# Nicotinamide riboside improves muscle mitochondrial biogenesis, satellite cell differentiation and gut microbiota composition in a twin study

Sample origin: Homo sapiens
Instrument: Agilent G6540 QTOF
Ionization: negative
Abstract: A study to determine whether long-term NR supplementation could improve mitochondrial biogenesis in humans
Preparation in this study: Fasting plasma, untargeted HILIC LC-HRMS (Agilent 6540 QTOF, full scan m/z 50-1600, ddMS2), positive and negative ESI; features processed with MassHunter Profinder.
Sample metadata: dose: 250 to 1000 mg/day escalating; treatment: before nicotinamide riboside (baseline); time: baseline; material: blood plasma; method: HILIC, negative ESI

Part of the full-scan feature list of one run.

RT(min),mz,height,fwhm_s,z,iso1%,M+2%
7.17,291.007,1.2e3,12,-,-,-
7.17,726.982,1.2e3,6,-,-,-
7.18,254.990,1.4e3,28,-,-,-
7.18,676.998,1.2e3,58,-,-,-
7.19,568.996,1.5e3,52,-,-,-
7.19,316.994,1.3e3,4,-,-,-
7.19,593.003,1.2e3,5,-,-,-
7.19,652.996,1.2e3,26,-,-,-
7.20,306.996,1.4e3,9,-,-,-
7.20,298.993,1.3e3,39,-,-,-
7.20,602.993,1.2e3,13,-,-,-
7.21,454.996,1.7e3,36,-,-,-
7.21,566.995,1.5e3,85,-,-,-
7.21,352.990,1.3e3,21,-,-,-
7.21,402.999,1.2e3,6,-,-,-
7.22,464.996,1.6e3,28,-,-,-
7.22,424.990,1.4e3,45,-,-,-
7.22,484.997,1.4e3,9,-,-,-
7.22,274.990,1.3e3,15,-,-,-
7.22,322.993,1.2e3,10,-,-,-
7.22,530.996,1.2e3,12,-,-,-
7.23,572.995,1.7e3,54,-,-,-
7.23,344.989,1.6e3,4,-,-,-
7.23,360.993,1.4e3,43,-,-,-
7.23,388.989,1.4e3,11,-,-,-
7.23,342.991,1.4e3,6,-,-,-
7.23,545.001,1.3e3,2,-,-,-
7.23,592.996,1.2e3,23,-,-,-
7.24,588.993,1.4e3,21,-,-,-
7.24,488.993,1.3e3,31,-,-,-
7.24,600.998,1.3e3,21,-,-,-
7.24,240.991,1.2e3,9,-,-,-
7.24,556.993,1.2e3,9,-,-,-
7.24,764.996,1.2e3,6,-,-,-
7.25,390.997,1.8e3,24,-,-,-
7.25,518.993,1.7e3,57,-,-,-
7.25,343.994,1.7e3,24,-,-,-
7.25,472.994,1.6e3,46,-,-,-
7.25,430.993,1.4e3,93,-,-,-
7.25,662.998,1.4e3,71,-,-,-
7.25,258.995,1.2e3,6,-,-,-
7.25,668.996,1.2e3,9,-,-,-
7.25,783.002,1.2e3,59,-,-,-
7.25,741.001,1.2e3,15,-,-,-
7.25,632.992,1.1e3,7,-,-,-
7.26,536.997,1.6e3,79,-,-,-
7.26,636.998,1.5e3,66,-,-,-
7.26,450.991,1.5e3,51,-,-,-
7.26,618.998,1.4e3,21,-,-,-
7.26,442.995,1.3e3,13,-,-,-
7.26,524.997,1.3e3,9,-,-,-
7.27,372.994,1.8e3,21,-,-,-
7.27,226.991,1.8e3,26,-,-,-
7.27,515.001,1.5e3,13,-,-,-
7.27,436.993,1.5e3,18,-,-,-
7.27,508.996,1.4e3,10,-,-,-
7.27,574.999,1.2e3,15,-,-,-
7.27,620.998,1.2e3,4,-,-,-
7.28,470.992,1.8e3,7,-,-,-
7.28,394.990,1.4e3,20,-,-,-
7.28,398.993,1.3e3,19,-,-,-
7.28,757.005,1.2e3,8,-,-,-
7.28,248.962,1.2e3,29,-,-,-
7.28,690.993,1.1e3,8,-,-,-
7.29,520.995,1.6e3,30,-,-,-
7.29,614.997,1.5e3,51,-,-,-
7.29,420.996,1.4e3,37,-,-,-
7.29,678.998,1.3e3,53,-,-,-
7.29,230.989,1.3e3,10,-,-,-
7.30,378.995,1.3e3,9,-,-,-
7.30,306.992,1.2e3,4,-,-,-
7.31,418.992,1.9e3,61,-,-,-
7.31,392.984,1.5e3,4,-,-,-
7.31,272.998,1.4e3,21,-,-,-
7.31,731.000,1.2e3,21,-,-,-
7.32,504.996,1.8e3,43,-,-,-
7.32,312.990,1.6e3,12,-,-,-
7.32,494.993,1.2e3,17,-,-,-
7.32,595.001,1.2e3,14,-,-,-
7.33,190.929,1.2e3,12,-,-,-
7.34,314.990,1.7e3,17,-,-,-
7.34,552.999,1.4e3,6,-,-,-
7.34,685.001,1.3e3,16,-,-,-
7.35,618.998,1.4e3,17,-,-,-
7.35,680.998,1.3e3,32,-,-,-
7.37,555.001,1.3e3,9,-,-,-
7.38,338.992,1.6e3,7,-,-,-
7.38,644.989,1.3e3,7,-,-,-
7.39,384.991,1.7e3,18,-,-,-
7.39,549.001,1.5e3,6,-,-,-
7.39,388.995,1.4e3,19,-,-,-
7.39,306.996,1.2e3,10,-,-,-
7.39,444.994,1.2e3,16,-,-,-
7.40,362.989,1.4e3,36,-,-,-
7.40,644.997,1.3e3,23,-,-,-
7.40,296.997,1.3e3,13,-,-,-
7.40,597.002,1.2e3,7,-,-,-
7.41,406.988,1.6e3,14,-,-,-
7.41,380.991,1.4e3,31,-,-,-
7.42,480.996,1.5e3,11,-,-,-
7.42,442.993,1.3e3,11,-,-,-
7.42,332.994,1.3e3,15,-,-,-
7.42,460.990,1.3e3,14,-,-,-
7.42,360.997,1.2e3,4,-,-,-
7.43,510.998,1.2e3,9,-,-,-
7.43,602.994,1.1e3,22,-,-,-
7.44,378.996,1.4e3,10,-,-,-
7.44,366.991,1.2e3,17,-,-,-
7.44,334.990,1.2e3,17,-,-,-
7.44,496.999,1.2e3,9,-,-,-
7.46,400.990,1.7e3,19,-,-,-
7.46,546.998,1.4e3,25,-,-,-
7.46,446.993,1.3e3,31,-,-,-
7.46,514.996,1.2e3,18,-,-,-
7.46,704.998,1.2e3,39,-,-,-
7.46,484.991,1.2e3,7,-,-,-
7.47,490.991,1.5e3,31,-,-,-
7.47,492.995,1.4e3,28,-,-,-
7.48,356.992,1.8e3,26,-,-,-
7.48,368.991,1.6e3,9,-,-,-
7.48,584.995,1.3e3,31,-,-,-
7.48,452.997,1.3e3,7,-,-,-
7.48,542.994,1.2e3,59,-,-,-
7.48,340.997,1.2e3,6,-,-,-
7.49,294.984,1.5e3,4,-,-,-
7.49,436.996,1.4e3,9,-,-,-
7.49,564.996,1.3e3,50,-,-,-
7.49,378.989,1.2e3,9,-,-,-
7.50,318.987,1.7e3,3,-,-,-
7.50,406.994,1.6e3,5,-,-,-
7.50,322.994,1.4e3,6,-,-,-
7.50,278.987,1.3e3,4,-,-,-
7.50,708.990,1.2e3,6,-,-,-
7.50,717.000,1.2e3,7,-,-,-
7.51,338.993,1.6e3,31,-,-,-
7.51,274.994,1.3e3,9,-,-,-
7.51,372.991,1.2e3,7,-,-,-
7.51,236.981,1.2e3,9,-,-,-
7.51,652.998,1.2e3,4,-,-,-
7.52,402.998,1.3e3,6,-,-,-
7.52,486.995,1.2e3,32,-,-,-
7.54,518.998,1.2e3,10,-,-,-
7.55,266.989,1.2e3,10,-,-,-
7.58,434.997,1.5e3,9,-,-,-
7.59,164.836,1.2e3,8,-,-,-
7.60,392.993,1.2e3,8,-,-,-
7.60,402.989,1.2e3,5,-,-,-
7.61,340.993,1.5e3,4,-,-,-
7.61,296.994,1.3e3,23,-,-,-
7.61,394.986,1.2e3,12,-,-,-
7.62,322.996,1.5e3,8,-,-,-
7.62,560.991,1.3e3,9,-,-,-
7.62,424.992,1.2e3,4,-,-,-
7.63,356.997,1.9e3,7,-,-,-
7.63,294.986,1.6e3,16,-,-,-
7.63,458.991,1.4e3,24,-,-,-
7.63,388.993,1.4e3,17,-,-,-
7.64,306.995,1.2e3,7,-,-,-
7.64,496.994,1.2e3,13,-,-,-
7.64,278.991,1.2e3,10,-,-,-
7.65,390.994,1.4e3,10,-,-,-
7.65,382.993,1.2e3,4,-,-,-
7.66,386.991,1.5e3,51,-,-,-
7.66,348.997,1.5e3,6,-,-,-
7.66,242.989,1.3e3,12,-,-,-
7.66,340.997,1.3e3,6,-,-,-
7.66,320.990,1.3e3,13,-,-,-
7.66,500.993,1.3e3,29,-,-,-
7.66,584.991,1.3e3,11,-,-,-
7.66,748.999,1.2e3,43,-,-,-
7.66,226.995,1.2e3,9,-,-,-
7.66,462.996,1.2e3,17,-,-,-
7.67,314.990,1.9e3,94,-,-,-
7.67,259.000,1.3e3,6,-,-,-
7.67,716.992,1.2e3,11,-,-,-
7.68,368.988,1.6e3,20,-,-,-
7.68,456.987,1.5e3,8,-,-,-
7.68,438.997,1.3e3,4,-,-,-
7.68,366.989,1.2e3,7,-,-,-
7.68,410.991,1.2e3,17,-,-,-
7.69,318.984,2.1e3,11,-,-,-
7.69,392.988,1.4e3,34,-,-,-
7.69,638.996,1.3e3,32,-,-,-
7.69,304.990,1.2e3,8,-,-,-
7.69,634.998,1.2e3,13,-,-,-
7.70,340.996,1.5e3,28,-,-,-
7.71,555.000,1.3e3,4,-,-,-
7.72,256.987,1.5e3,7,-,-,-
7.72,370.993,1.4e3,31,-,-,-
7.72,422.995,1.3e3,30,-,-,-
7.72,398.995,1.3e3,19,-,-,-
7.72,530.989,1.2e3,9,-,-,-
7.72,446.995,1.2e3,9,-,-,-
7.73,432.992,1.5e3,10,-,-,-
7.73,404.990,1.3e3,13,-,-,-
7.74,544.993,1.5e3,42,-,-,-
7.74,250.995,1.3e3,72,-,-,-
7.74,531.000,1.3e3,5,-,-,-
7.74,240.990,1.3e3,9,-,-,-
7.74,456.993,1.3e3,24,-,-,-
7.74,569.004,1.3e3,8,-,-,-
7.74,560.991,1.2e3,8,-,-,-
7.74,703.000,1.2e3,32,-,-,-
7.75,318.988,2.0e3,18,-,-,-
7.75,376.987,1.6e3,5,-,-,-
7.75,344.984,1.6e3,6,-,-,-
7.75,516.998,1.5e3,6,-,-,-
7.75,448.995,1.4e3,39,-,-,-
7.75,622.994,1.3e3,50,-,-,-
7.75,514.993,1.2e3,5,-,-,-
7.76,342.987,1.6e3,30,-,-,-
7.76,274.988,1.3e3,9,-,-,-
7.76,779.000,1.3e3,42,-,-,-
7.76,612.995,1.3e3,49,-,-,-
7.76,352.989,1.2e3,6,-,-,-
7.76,741.000,1.2e3,20,-,-,-
7.77,480.992,1.6e3,21,-,-,-
7.77,466.994,1.4e3,26,-,-,-
7.77,497.000,1.2e3,10,-,-,-
7.77,616.995,1.2e3,20,-,-,-
7.78,354.993,1.4e3,48,-,-,-
7.78,394.984,1.4e3,7,-,-,-
7.78,698.995,1.3e3,27,-,-,-
7.78,558.995,1.2e3,17,-,-,-
7.79,346.993,1.5e3,34,-,-,-
7.79,424.989,1.4e3,13,-,-,-
7.79,648.994,1.2e3,11,-,-,-
7.80,604.996,1.5e3,23,-,-,-
7.80,666.996,1.3e3,97,-,-,-
7.80,500.996,1.3e3,4,-,-,-
7.80,618.999,1.3e3,19,-,-,-
7.80,682.998,1.1e3,27,-,-,-
7.81,376.989,1.7e3,33,-,-,-
7.81,400.994,1.7e3,14,-,-,-
7.81,226.990,1.6e3,19,-,-,-
7.81,322.993,1.3e3,24,-,-,-
7.82,418.990,1.5e3,28,-,-,-
7.82,448.990,1.3e3,7,-,-,-
7.82,336.989,1.2e3,10,-,-,-
7.83,468.994,1.7e3,18,-,-,-
7.83,296.996,1.5e3,37,-,-,-
7.83,334.990,1.5e3,10,-,-,-
7.83,536.998,1.4e3,38,-,-,-
7.83,515.000,1.2e3,5,-,-,-
7.84,306.996,1.6e3,24,-,-,-
7.84,262.995,1.5e3,12,-,-,-
7.84,562.995,1.3e3,76,-,-,-
7.84,540.992,1.3e3,40,-,-,-
7.84,650.993,1.2e3,15,-,-,-
7.84,426.991,1.2e3,10,-,-,-
7.85,472.996,1.5e3,24,-,-,-
7.85,512.994,1.5e3,90,-,-,-
7.85,422.999,1.4e3,4,-,-,-
7.85,394.990,1.4e3,51,-,-,-
7.85,274.992,1.3e3,10,-,-,-
7.85,610.996,1.2e3,24,-,-,-
7.85,693.000,1.2e3,31,-,-,-
7.85,446.994,1.2e3,8,-,-,-
7.86,586.999,1.7e3,65,-,-,-
7.86,464.999,1.4e3,13,-,-,-
7.86,546.997,1.2e3,24,-,-,-
7.86,658.998,1.2e3,39,-,-,-
7.86,298.995,1.2e3,11,-,-,-
7.87,404.999,1.2e3,4,-,-,-
7.87,550.995,1.2e3,29,-,-,-
7.87,286.986,1.2e3,6,-,-,-
7.87,730.994,1.2e3,11,-,-,-
7.87,316.989,1.2e3,11,-,-,-
7.88,318.985,2.0e3,18,-,-,-
7.88,438.992,1.6e3,32,-,-,-
7.88,672.993,1.5e3,26,-,-,-
7.88,420.992,1.4e3,17,-,-,-
7.88,258.998,1.3e3,23,-,-,-
7.88,510.990,1.3e3,7,-,-,-
7.89,548.995,1.4e3,37,-,-,-
7.89,508.991,1.3e3,32,-,-,-
7.89,462.993,1.3e3,12,-,-,-
7.89,478.992,1.3e3,43,-,-,-
7.89,560.998,1.3e3,44,-,-,-
7.89,714.998,1.2e3,17,-,-,-
7.89,592.988,1.2e3,9,-,-,-
7.90,372.994,1.9e3,43,-,-,-
7.90,386.986,1.6e3,17,-,-,-
7.90,514.994,1.4e3,13,-,-,-
7.90,492.993,1.4e3,17,-,-,-
7.90,240.992,1.2e3,7,-,-,-
7.91,496.991,1.5e3,12,-,-,-
7.91,630.996,1.4e3,65,-,-,-
7.91,388.988,1.4e3,15,-,-,-
7.91,380.996,1.2e3,7,-,-,-
7.92,346.814,2.1e3,2,-,-,-
7.92,336.859,1.5e3,4,-,-,-
7.92,600.994,1.4e3,29,-,-,-
7.92,534.994,1.3e3,34,-,-,-
7.92,388.994,1.3e3,26,-,-,-
7.92,731.001,1.2e3,20,-,-,-
7.92,743.001,1.2e3,31,-,-,-
7.93,432.995,1.8e3,43,-,-,-
7.93,334.992,1.5e3,10,-,-,-
7.93,598.996,1.3e3,39,-,-,-
7.93,750.998,1.2e3,45,-,-,-
7.94,518.991,1.4e3,13,-,-,-
7.94,544.996,1.3e3,36,-,-,-
7.94,404.994,1.2e3,5,-,-,-
7.95,391.000,1.7e3,6,-,-,-
7.95,278.992,1.4e3,9,-,-,-
7.95,596.996,1.4e3,36,-,-,-
7.95,428.995,1.3e3,20,-,-,-
7.95,792.998,1.2e3,29,-,-,-
7.95,320.995,1.2e3,6,-,-,-
7.95,696.999,1.2e3,40,-,-,-
7.96,406.993,1.4e3,25,-,-,-
7.96,530.997,1.4e3,15,-,-,-
7.96,292.991,1.3e3,7,-,-,-
7.96,492.994,1.3e3,16,-,-,-
7.96,352.988,1.3e3,12,-,-,-
7.96,576.994,1.3e3,20,-,-,-
7.96,336.993,1.2e3,9,-,-,-
7.96,578.997,1.2e3,36,-,-,-
7.97,384.992,1.6e3,8,-,-,-
7.97,102.976,1.3e3,7,-,-,-
7.97,668.998,1.3e3,123,-,-,-
7.97,286.992,1.3e3,4,-,-,-
7.97,568.991,1.2e3,7,-,-,-
7.97,364.991,1.2e3,34,-,-,-
7.97,632.998,1.2e3,7,-,-,-
7.98,434.992,1.7e3,14,-,-,-
7.98,490.993,1.5e3,31,-,-,-
7.98,584.994,1.4e3,46,-,-,-
7.98,522.995,1.4e3,16,-,-,-
7.98,538.993,1.4e3,21,-,-,-
7.98,460.992,1.2e3,10,-,-,-
7.98,592.996,1.2e3,13,-,-,-
7.98,586.993,1.2e3,7,-,-,-
7.99,438.991,1.4e3,6,-,-,-
7.99,565.000,1.4e3,7,-,-,-
7.99,654.997,1.3e3,88,1,31,83
7.99,380.992,1.3e3,10,-,-,-
7.99,402.993,1.2e3,31,-,-,-
7.99,290.989,1.2e3,7,-,-,-
8.01,470.993,1.5e3,44,-,-,-
8.01,368.989,1.3e3,12,-,-,-
8.01,574.999,1.3e3,10,-,-,-
8.01,316.989,1.2e3,15,-,-,-
8.01,524.992,1.2e3,19,-,-,-
8.02,670.996,1.4e3,21,-,-,-
8.02,422.994,1.4e3,13,-,-,-
8.02,272.996,1.4e3,15,-,-,-
8.02,378.993,1.2e3,15,-,-,-
8.02,652.999,1.2e3,10,-,-,-
8.02,247.002,1.2e3,4,-,-,-
8.03,454.996,1.5e3,76,-,-,-
8.03,412.991,1.3e3,44,-,-,-
8.03,754.997,1.3e3,32,-,-,-
8.03,614.996,1.2e3,60,-,-,-
8.03,497.000,1.2e3,7,-,-,-
8.03,558.996,1.2e3,24,-,-,-
8.03,238.996,1.2e3,4,-,-,-
8.03,328.989,1.2e3,7,-,-,-
8.03,288.993,1.2e3,12,-,-,-
8.04,400.990,1.8e3,14,-,-,-
8.04,302.989,1.5e3,35,-,-,-
8.04,546.996,1.1e3,10,-,-,-
8.05,450.986,1.5e3,4,-,-,-
8.05,552.994,1.3e3,16,-,-,-
8.05,444.989,1.2e3,22,-,-,-
8.06,642.998,1.2e3,26,-,-,-
8.06,704.996,1.2e3,49,-,-,-
8.06,332.994,1.2e3,13,-,-,-
8.07,346.997,1.4e3,7,-,-,-
8.07,436.993,1.3e3,39,-,-,-
8.10,92.007,1.4e3,24,-,-,-
8.10,360.991,1.3e3,14,-,-,-
8.10,642.787,1.2e3,4,-,-,-
8.11,318.989,1.3e3,2,-,-,-
8.12,226.995,1.3e3,6,-,-,-
8.12,170.871,1.2e3,6,-,-,-
8.13,486.993,1.2e3,13,-,-,-
8.14,390.999,1.3e3,4,-,-,-
8.16,300.991,1.4e3,10,-,-,-
8.16,420.998,1.3e3,4,-,-,-
8.16,476.991,1.2e3,31,-,-,-
8.16,454.990,1.2e3,13,-,-,-
8.18,312.990,1.2e3,24,-,-,-
8.18,398.993,1.2e3,12,-,-,-
8.19,342.990,1.3e3,21,-,-,-
8.19,514.998,1.3e3,7,-,-,-
8.20,340.997,1.3e3,11,-,-,-
8.20,508.987,1.2e3,10,-,-,-
8.20,686.998,1.2e3,40,-,-,-
8.21,548.999,1.3e3,26,-,-,-
8.23,482.994,1.7e3,75,-,-,-
8.23,434.994,1.4e3,64,-,-,-
8.24,164.836,1.2e3,10,-,-,-
8.25,476.999,1.2e3,6,-,-,-
8.25,322.994,1.2e3,9,-,-,-
8.27,336.989,1.3e3,12,-,-,-
8.27,464.991,1.2e3,15,-,-,-
8.28,406.993,1.4e3,17,-,-,-
8.29,318.987,1.7e3,13,-,-,-
